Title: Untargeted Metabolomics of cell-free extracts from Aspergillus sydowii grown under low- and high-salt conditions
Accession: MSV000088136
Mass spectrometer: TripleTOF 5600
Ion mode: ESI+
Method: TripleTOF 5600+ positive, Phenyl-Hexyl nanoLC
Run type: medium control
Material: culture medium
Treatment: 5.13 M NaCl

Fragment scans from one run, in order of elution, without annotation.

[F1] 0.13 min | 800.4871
530.6250 (100), 472.6681 (74), 528.6295 (48), 588.5789 (45), 578.5504 (42), 498.6572 (40), 470.6672 (38), 474.6660 (34), 414.7139 (33), 412.7142 (31)

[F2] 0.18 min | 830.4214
548.5817 (100), 365.0967 (82), 556.6026 (80), 638.5887 (78), 540.5681 (77), 422.6706 (71), 538.5536 (70), 604.6165 (69), 572.6171 (69), 364.7110 (67)

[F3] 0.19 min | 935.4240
365.0995 (100), 80.9494 (91), 586.6179 (64), 468.6542 (48), 305.0786 (42), 586.5923 (38), 203.0464 (32), 254.8180 (31), 365.1194 (30), 582.5703 (26)

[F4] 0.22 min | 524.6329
408.7018 (100), 302.8198 (87), 350.7359 (67), 80.9470 (66), 406.7025 (61), 348.7426 (57), 358.7857 (54), 304.8161 (53), 466.6538 (49), 374.7292 (39)

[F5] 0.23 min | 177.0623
89.0598 (100), 61.0304 (26), 177.0602 (22), 130.9994 (20), 84.9591 (19)

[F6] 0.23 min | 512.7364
302.8275 (100), 358.7669 (91), 416.7227 (77), 296.8141 (71), 356.7664 (66), 298.8087 (60), 328.8145 (57), 380.7928 (47), 408.7096 (43), 300.8075 (39)

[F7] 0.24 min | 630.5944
302.8310 (100), 360.7855 (68), 478.6987 (68), 416.7245 (50), 464.6985 (45), 310.7657 (43), 476.7049 (43), 328.8222 (42), 418.7387 (42), 414.7304 (39)

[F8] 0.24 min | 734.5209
522.6323 (100), 524.6235 (86), 466.6632 (80), 582.5936 (79), 464.6716 (64), 374.7411 (60), 316.7930 (52), 490.6720 (50), 464.7620 (45), 438.7219 (42)

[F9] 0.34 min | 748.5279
478.6808 (100), 536.6324 (90), 574.5452 (86), 476.6796 (76), 426.6641 (63), 468.6507 (57), 689.1946 (46), 416.7119 (44), 534.6220 (44), 368.7090 (43)

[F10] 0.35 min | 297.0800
281.0511 (100), 239.0342 (17), 204.8872 (12), 239.1608 (10), 162.9833 (8), 142.9485 (5), 265.0222 (4)

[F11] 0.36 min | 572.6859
302.8307 (100), 356.7682 (51), 304.8249 (50), 468.6680 (45), 360.7879 (39), 454.7176 (35), 416.7224 (33), 310.7580 (32), 244.8670 (27), 358.7621 (27)

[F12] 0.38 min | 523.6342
80.9453 (100), 365.0995 (78), 296.8029 (77), 349.9003 (58), 429.8876 (57), 308.7563 (54), 203.0466 (49), 176.0567 (45), 405.8725 (41), 82.9414 (40)

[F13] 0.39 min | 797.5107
365.1148 (100), 203.0527 (94), 564.5781 (49), 80.9502 (49), 760.4633 (41), 82.9465 (38), 622.5900 (37), 766.4843 (37), 258.8190 (33), 604.5410 (33)

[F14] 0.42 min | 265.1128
173.0120 (100), 177.0633 (60), 158.9962 (17), 144.9814 (10), 205.0013 (10), 177.0073 (7), 84.9607 (7), 80.9485 (6), 206.8928 (5), 191.0233 (5)

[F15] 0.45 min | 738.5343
526.6240 (100), 528.6376 (81), 466.6703 (67), 524.6272 (56), 470.6815 (56), 584.5786 (52), 412.7317 (46), 468.6695 (45), 586.5701 (32), 365.1044 (28)

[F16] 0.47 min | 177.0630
89.0614 (100), 177.0642 (31), 61.0313 (25), 131.0022 (12), 84.9614 (10)

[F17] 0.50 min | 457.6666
399.8458 (100), 80.9488 (90), 424.6798 (69), 308.7688 (68), 364.7326 (68), 426.6709 (54), 339.9095 (54), 366.7210 (52), 364.0117 (52), 226.0444 (47)

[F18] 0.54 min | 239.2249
102.1283 (100), 239.2249 (5)

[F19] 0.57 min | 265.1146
173.0123 (100), 177.0638 (81), 158.9957 (14), 205.0025 (11), 144.9805 (9), 177.0059 (8), 191.0217 (6), 84.9612 (5), 207.0713 (5), 219.0163 (5)

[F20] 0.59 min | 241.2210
102.1286 (100), 136.9318 (12), 194.9726 (12), 194.8891 (7), 241.2210 (6), 142.9486 (5), 194.8567 (4)

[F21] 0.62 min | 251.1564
139.0385 (100), 162.9832 (81), 80.9482 (42), 192.8461 (40), 204.8893 (29), 149.0236 (27), 121.0273 (21), 135.0030 (21), 98.9749 (16), 166.0598 (15)

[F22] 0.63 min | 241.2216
102.1285 (100), 194.9738 (12), 136.9307 (10), 241.2194 (8), 194.8887 (7), 142.9486 (6), 223.0645 (3), 194.8580 (3)

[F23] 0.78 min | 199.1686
111.0424 (100), 111.1179 (38), 199.1703 (27), 69.0721 (9), 80.9485 (9), 82.9461 (5), 181.0964 (5), 163.0848 (3)

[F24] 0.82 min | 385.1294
281.0491 (100), 239.0331 (88), 164.9297 (21), 207.0323 (18), 221.0849 (15), 297.0816 (14), 147.0644 (10), 203.0538 (10), 257.0444 (10), 295.0989 (9)

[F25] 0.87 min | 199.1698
111.0422 (100), 111.1178 (67), 199.1666 (50), 69.0725 (21), 181.0938 (12), 80.9513 (9), 163.0861 (9), 71.0519 (8), 153.0638 (6), 157.9719 (6)

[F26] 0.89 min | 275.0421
120.9675 (100), 177.0631 (95), 229.0054 (87), 182.9738 (79), 187.0273 (79), 136.9314 (76), 238.8530 (39), 217.0661 (34), 216.8696 (32), 188.9825 (22)

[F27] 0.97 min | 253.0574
155.0819 (100), 216.8735 (9), 194.9733 (8), 136.9307 (8), 197.1189 (7), 98.9762 (4), 194.8933 (4), 207.0732 (3)

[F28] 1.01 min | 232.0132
190.9854 (100), 174.0180 (54), 186.9859 (53), 173.0136 (49), 144.9798 (44), 186.9965 (34), 196.0950 (33), 144.0049 (33), 162.9533 (29), 144.9392 (29)

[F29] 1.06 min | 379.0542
291.0060 (100), 234.9100 (20), 136.9315 (16), 309.0160 (11), 332.8847 (9), 321.0152 (7), 275.0330 (4), 252.9214 (3)

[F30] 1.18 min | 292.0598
234.0140 (100), 188.9834 (89), 188.0091 (85), 158.9722 (59), 234.0318 (41), 245.8726 (40), 250.8715 (38), 160.9876 (29), 204.0035 (22), 175.9755 (20)

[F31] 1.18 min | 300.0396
255.0055 (100), 284.0505 (74), 300.0370 (39), 254.0324 (28), 211.9160 (20), 227.0138 (19), 211.0196 (15), 282.0526 (13), 254.0533 (13), 242.0022 (11)

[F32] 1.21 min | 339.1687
185.0920 (100), 202.1795 (77), 155.0820 (48), 234.9068 (38), 185.0409 (29), 293.0200 (22), 142.9471 (18), 240.9338 (12), 241.0099 (11), 250.8856 (9)

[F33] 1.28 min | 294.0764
276.1447 (100), 188.0135 (23), 158.9730 (17), 248.0342 (16), 230.1387 (15), 258.1273 (14), 248.1469 (13), 252.8795 (11), 258.1419 (10), 277.1679 (10)

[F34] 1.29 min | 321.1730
275.0272 (100), 249.1468 (93), 229.0017 (54), 321.1697 (23), 187.0265 (23), 155.0850 (19), 167.0320 (18), 293.0403 (17), 284.8925 (14), 263.0610 (14)

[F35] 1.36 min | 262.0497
204.0049 (100), 174.0130 (74), 158.9737 (63), 157.9995 (36), 173.0110 (34), 158.0380 (34), 188.9890 (30), 145.9649 (26), 215.9991 (22), 197.9444 (21)

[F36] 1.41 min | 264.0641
188.0136 (100), 158.9732 (78), 218.0246 (77), 175.9770 (55), 206.0204 (45), 139.0408 (40), 217.9847 (33), 176.0043 (33), 160.0158 (27), 159.9404 (24)

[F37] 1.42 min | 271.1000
271.0993 (100), 183.0498 (56), 229.0925 (55), 224.9838 (52), 136.9310 (34), 229.2182 (30), 201.0610 (17), 181.0309 (12), 225.0690 (11), 197.0284 (9)

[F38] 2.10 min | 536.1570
281.0511 (100), 415.0339 (38), 341.0213 (24), 503.1064 (24), 147.0638 (14), 221.0841 (14), 326.9606 (14), 223.0652 (11), 335.9747 (11), 519.1155 (10)

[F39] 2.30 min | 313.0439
255.0079 (100), 149.0232 (40), 225.0540 (34), 224.9828 (31), 211.0170 (30), 223.0637 (22), 91.0557 (21), 136.9312 (20), 155.0848 (15), 254.0217 (11)

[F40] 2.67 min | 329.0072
271.2623 (100), 167.0321 (62), 311.1289 (54), 155.0809 (44), 174.9908 (41), 254.1482 (40), 98.9843 (40), 240.9303 (30), 283.0540 (28), 237.0629 (27)

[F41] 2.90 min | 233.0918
186.9935 (100), 233.0922 (76), 128.9503 (65), 141.9579 (43), 140.9877 (26), 187.1447 (20), 158.9700 (20), 143.0041 (19), 215.1411 (16), 215.0294 (15)

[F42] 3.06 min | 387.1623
233.0894 (100), 283.0492 (77), 341.0265 (53), 257.2471 (34), 253.0538 (27), 232.9924 (23), 147.0644 (18), 239.0299 (17), 323.0110 (16), 341.0429 (16)

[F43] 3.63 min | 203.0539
157.0348 (100), 203.0546 (64), 129.0039 (26), 175.0459 (11), 157.0949 (9), 115.1121 (7), 132.1028 (5), 129.0683 (5), 86.9928 (4), 183.0480 (4)

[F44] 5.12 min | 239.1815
193.0441 (100), 197.0761 (54), 151.0347 (41), 221.0857 (36), 165.0118 (32), 123.0030 (27), 146.9731 (20), 185.9032 (17), 193.0096 (15), 155.0849 (14)

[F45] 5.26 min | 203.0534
157.0345 (100), 203.0560 (30), 129.0023 (28), 175.0428 (11), 129.0696 (7), 115.1130 (6), 183.0504 (6), 86.9934 (5), 156.9627 (5), 156.9790 (5)

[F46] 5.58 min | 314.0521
269.0213 (100), 268.0545 (32), 268.0092 (28), 225.9952 (18), 270.0363 (17), 225.0214 (17), 226.0555 (15), 209.9295 (15), 241.0179 (14), 181.9351 (13)

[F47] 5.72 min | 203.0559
157.0341 (100), 129.0036 (29), 175.0444 (14), 129.0707 (7), 156.9739 (7), 115.1128 (6), 183.0483 (5), 184.9908 (5), 161.9720 (5), 86.9938 (5)

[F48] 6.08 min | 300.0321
284.0486 (100), 282.0528 (17), 253.9869 (13), 165.9004 (13), 181.9336 (9), 195.9128 (8), 268.0171 (8), 253.9483 (7), 209.9610 (6), 254.9052 (5)

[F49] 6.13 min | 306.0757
218.0267 (100), 219.1734 (61), 188.9840 (52), 248.0274 (47), 188.0133 (42), 247.8853 (30), 203.0028 (25), 287.9104 (24), 229.8820 (22), 232.0154 (20)

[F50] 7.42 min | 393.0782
393.0809 (100), 305.1151 (14), 360.0740 (12), 302.8206 (11), 151.0357 (10), 305.0416 (8), 302.8279 (8), 357.0685 (7), 347.0306 (7), 123.0413 (6)

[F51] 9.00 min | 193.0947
147.0583 (100), 134.8870 (77), 134.0820 (57), 175.1573 (55), 165.0049 (48), 146.9956 (45), 146.9757 (40), 123.1164 (37), 76.9302 (29), 175.0024 (22)

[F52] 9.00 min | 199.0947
111.1174 (100), 111.0416 (80), 69.0725 (20), 199.0949 (10), 171.0789 (9), 157.0623 (8), 71.0494 (7), 153.1245 (6), 80.9478 (6), 130.0065 (4)

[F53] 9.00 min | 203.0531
203.0536 (100), 157.0364 (23), 157.0261 (12), 157.1207 (9), 128.9986 (7), 129.0110 (5), 183.0477 (4), 175.0393 (4), 175.0490 (3), 143.0922 (2)

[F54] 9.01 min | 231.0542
173.0104 (100), 84.9607 (21), 143.0044 (18), 171.1018 (12), 185.0052 (11), 213.0800 (11), 191.0269 (9), 72.0835 (8), 189.9876 (8), 129.0551 (7)

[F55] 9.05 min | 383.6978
320.1773 (100), 249.8722 (11), 301.1873 (8), 252.0751 (5), 255.0620 (4), 171.0718 (4), 244.1664 (4), 372.2173 (4), 339.1551 (3), 143.0798 (3)

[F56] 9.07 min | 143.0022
84.9615 (100), 143.0029 (90), 98.9768 (35), 126.0554 (26), 69.0720 (13), 125.0959 (6), 97.1003 (5), 55.0580 (5), 83.0876 (5), 114.9503 (4)

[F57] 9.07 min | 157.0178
98.9767 (100), 157.0160 (41), 139.1121 (11), 111.0420 (4), 100.9978 (4), 129.0036 (4), 86.9956 (3)

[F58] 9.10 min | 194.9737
136.9311 (100), 149.0571 (36), 194.9740 (35), 149.0182 (22), 154.9387 (21), 177.0840 (21), 153.0476 (20), 131.0028 (18), 121.0112 (17), 177.1561 (14)

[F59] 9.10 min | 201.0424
143.0034 (100), 173.1258 (93), 201.0430 (28), 84.9615 (25), 182.9661 (22), 141.9561 (19), 183.1057 (18), 131.9864 (16), 159.9709 (16), 155.9767 (15)

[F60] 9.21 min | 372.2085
356.0695 (100), 267.9991 (42), 266.9981 (16), 73.0483 (6), 282.0487 (4)

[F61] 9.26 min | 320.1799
320.1785 (100), 232.0224 (11), 302.1301 (9), 143.0818 (8), 244.1731 (7), 171.0808 (7), 86.0607 (7), 186.9868 (5), 147.1129 (5), 235.1522 (5)

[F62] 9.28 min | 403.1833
403.1832 (100), 339.1343 (58), 385.1789 (36), 394.1913 (22), 394.6642 (21), 357.0651 (19), 185.0815 (10), 273.0860 (8), 203.1034 (8), 171.1362 (7)

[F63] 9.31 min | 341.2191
171.1128 (100), 253.0132 (4), 253.0829 (3), 126.0896 (3)

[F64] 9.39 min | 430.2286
189.0869 (100), 430.2326 (58), 342.0171 (49), 394.1341 (43), 412.1538 (22), 338.0663 (21), 155.0813 (21), 86.0965 (15), 325.1726 (13), 313.1544 (11)

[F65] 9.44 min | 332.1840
329.1947 (100), 215.1056 (63), 330.1922 (52), 214.1317 (47), 256.0504 (46), 286.0620 (44), 70.0660 (40), 233.1149 (38), 278.1627 (37), 269.1438 (34)

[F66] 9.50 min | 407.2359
171.1138 (100), 315.0692 (16), 261.0081 (14), 361.0648 (14), 244.1026 (12), 315.0508 (12), 244.1325 (11), 173.0524 (10), 127.0501 (9), 272.1310 (8)

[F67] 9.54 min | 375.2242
359.0663 (100), 270.9927 (38), 171.1138 (23), 268.9962 (19), 205.1182 (18), 270.1827 (14), 357.0731 (14), 143.1232 (10), 72.0815 (8), 247.1125 (8)

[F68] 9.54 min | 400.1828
173.0909 (100), 271.0191 (57), 155.0945 (46), 382.1987 (41), 70.0679 (37), 268.0866 (30), 370.1893 (27), 325.1473 (25), 188.1107 (19), 301.1453 (16)

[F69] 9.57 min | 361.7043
262.1292 (100), 361.7014 (83), 271.0366 (43), 316.0699 (29), 270.0672 (28), 204.0849 (23), 244.1187 (21), 141.1039 (21), 316.1034 (17), 169.0958 (17)

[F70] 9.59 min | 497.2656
497.2653 (100), 329.2027 (16), 169.1004 (1)

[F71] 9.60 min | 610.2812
610.2763 (100), 286.1363 (36), 456.2047 (12), 422.2076 (11), 553.2589 (7), 155.0808 (7), 592.2656 (7), 268.1286 (5), 325.1481 (5), 553.2394 (4)

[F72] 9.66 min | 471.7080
363.1644 (100), 458.1891 (90), 147.0765 (52), 398.6844 (40), 462.7091 (35), 189.0897 (35), 440.2128 (29), 244.0964 (28), 329.1664 (28), 427.1839 (27)

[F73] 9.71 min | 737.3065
523.7413 (100), 428.1480 (38), 524.2405 (38), 187.0738 (31), 242.1140 (31), 281.0876 (23), 598.1992 (19), 224.0716 (17), 659.2917 (17), 403.1848 (16)

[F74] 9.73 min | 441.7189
396.1935 (100), 199.0677 (96), 394.1233 (94), 320.1729 (86), 230.1022 (81), 173.0543 (78), 172.1104 (70), 244.0932 (69), 216.1000 (39), 441.7166 (37)

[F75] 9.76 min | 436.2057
404.2102 (100), 302.1297 (70), 414.2003 (49), 397.1828 (48), 359.1401 (41), 369.1792 (36), 127.0857 (35), 295.1286 (35), 327.1720 (34), 284.1299 (34)

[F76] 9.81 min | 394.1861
189.0886 (100), 190.0905 (71), 178.0948 (21), 310.1852 (14), 286.1050 (13), 177.1035 (10), 136.0738 (9), 242.1084 (9), 129.1012 (9), 127.0878 (9)

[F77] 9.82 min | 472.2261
189.0860 (100), 372.1538 (40), 244.0926 (28), 455.2210 (27), 410.1682 (24), 283.1790 (24), 371.1523 (22), 398.2130 (21), 190.0920 (20), 326.1530 (20)

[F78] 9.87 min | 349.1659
205.0813 (100), 187.0751 (86), 155.0827 (72), 269.1301 (68), 147.0743 (63), 170.0440 (58), 171.0784 (56), 130.0444 (44), 127.0839 (40), 90.0581 (35)

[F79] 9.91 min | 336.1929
197.9631 (100), 290.0439 (62), 215.9750 (54), 86.0996 (49), 208.0695 (36), 242.1433 (34), 295.0373 (34), 299.1617 (21), 169.9647 (21), 272.1560 (18)

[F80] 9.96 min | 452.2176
388.1738 (100), 279.1362 (50), 427.2439 (50), 449.1962 (20), 450.2029 (18), 214.1368 (17), 403.1339 (16), 86.0658 (13), 70.0676 (13), 403.1896 (12)

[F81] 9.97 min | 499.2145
392.1595 (100), 335.1323 (59), 353.1414 (47), 481.1979 (40), 325.1513 (39), 410.1579 (30), 364.1646 (25), 499.2078 (23), 157.0972 (19), 331.1633 (18)

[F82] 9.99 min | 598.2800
515.2255 (100), 448.2051 (83), 526.2519 (63), 284.1175 (59), 244.1283 (56), 512.2322 (53), 414.1899 (49), 487.2253 (46), 511.2260 (42), 446.2351 (40)

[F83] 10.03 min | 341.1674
171.1137 (100), 268.1315 (33), 70.0664 (20), 171.0770 (18), 228.0930 (9), 323.1105 (8), 155.0778 (6), 143.1190 (5), 301.1822 (5), 296.1449 (5)

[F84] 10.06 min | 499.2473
392.1579 (100), 499.2457 (71), 335.1349 (53), 384.1841 (46), 481.2074 (44), 410.1685 (41), 371.1933 (36), 366.1784 (32), 353.1411 (30), 364.1631 (29)

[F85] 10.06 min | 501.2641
373.2239 (100), 373.2009 (90), 483.2477 (57), 171.0784 (37), 412.2160 (32), 284.1615 (28), 384.1726 (20), 274.1382 (17), 384.2280 (15), 200.1022 (15)

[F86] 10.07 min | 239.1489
133.0882 (100), 89.0623 (79), 177.1132 (30), 195.1241 (22), 151.0981 (12), 193.0442 (7), 221.1216 (5), 165.0135 (5), 139.1388 (4), 221.0996 (4)

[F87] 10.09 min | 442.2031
230.1114 (100), 286.1428 (78), 189.0901 (71), 341.1543 (67), 366.1757 (44), 187.0709 (42), 215.1483 (40), 70.0690 (31), 260.1329 (31), 226.1022 (29)

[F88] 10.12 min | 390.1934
329.1927 (100), 357.0696 (76), 340.1562 (28), 373.1005 (19), 272.1732 (18), 226.1195 (15), 195.1147 (13), 224.0671 (12), 196.1168 (12), 344.0316 (11)

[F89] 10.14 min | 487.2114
444.5358 (100), 184.1648 (68), 447.7503 (64), 444.5179 (48), 186.1699 (28), 185.1699 (27), 329.1917 (27), 245.1446 (24), 214.1234 (22), 204.1148 (22)

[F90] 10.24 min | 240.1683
134.0886 (100), 133.0852 (64), 89.0607 (60), 90.0648 (39), 195.1150 (32), 178.1156 (31), 195.1494 (23), 222.0841 (13), 152.0998 (10), 196.1262 (10)

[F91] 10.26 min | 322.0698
188.9826 (100), 234.0185 (90), 188.0162 (27), 189.9905 (24), 192.0014 (19), 188.0044 (19), 158.9732 (17), 160.9494 (16), 160.9870 (15), 218.9966 (14)

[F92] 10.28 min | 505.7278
244.1298 (100), 189.0873 (35), 260.1182 (22), 454.1877 (20), 368.1936 (18), 261.1230 (18), 402.9427 (17), 467.1885 (16), 214.1270 (14), 441.8106 (13)

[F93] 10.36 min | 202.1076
202.1071 (100), 145.0504 (15), 184.1008 (7), 143.9596 (7), 160.9703 (6), 155.9897 (4), 160.9914 (4), 156.9783 (3), 155.9998 (3), 156.9890 (3)

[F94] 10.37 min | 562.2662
357.1782 (100), 562.2691 (66), 260.1259 (39), 329.1509 (36), 480.2105 (32), 553.2650 (31), 489.7300 (31), 489.2420 (31), 384.1759 (30), 358.1813 (25)

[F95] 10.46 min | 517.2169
453.1747 (100), 244.1290 (65), 452.1778 (54), 357.1860 (32), 155.0811 (32), 499.2003 (32), 226.1131 (30), 481.7007 (25), 414.0780 (23), 371.1329 (22)

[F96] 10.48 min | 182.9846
141.9590 (100), 155.0478 (50), 127.0158 (33), 105.0336 (23), 137.9625 (21), 97.9675 (18), 98.9838 (14), 155.1210 (13), 138.9712 (11), 109.0286 (7)

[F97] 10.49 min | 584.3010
414.1617 (100), 286.1403 (50), 584.2977 (25), 343.1562 (16), 368.2258 (13), 189.0883 (12), 547.2228 (9), 171.0762 (8), 343.1737 (7), 299.1710 (6)

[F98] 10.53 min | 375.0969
359.0644 (100), 270.9958 (41), 268.9966 (31), 269.9980 (10), 358.0609 (10), 73.0484 (7), 357.0793 (6), 329.1174 (6), 253.0905 (6), 357.1428 (6)

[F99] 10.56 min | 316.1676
263.1493 (100), 175.0981 (90), 173.1294 (80), 228.1468 (47), 116.0726 (44), 87.0469 (31), 86.0966 (27), 258.0352 (24), 282.0476 (21), 219.1296 (19)

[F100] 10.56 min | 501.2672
331.1621 (100), 260.1225 (39), 242.1551 (14), 212.0948 (11), 483.2621 (10), 313.1418 (8), 155.0810 (7), 355.1931 (6), 342.1974 (6), 483.3356 (5)
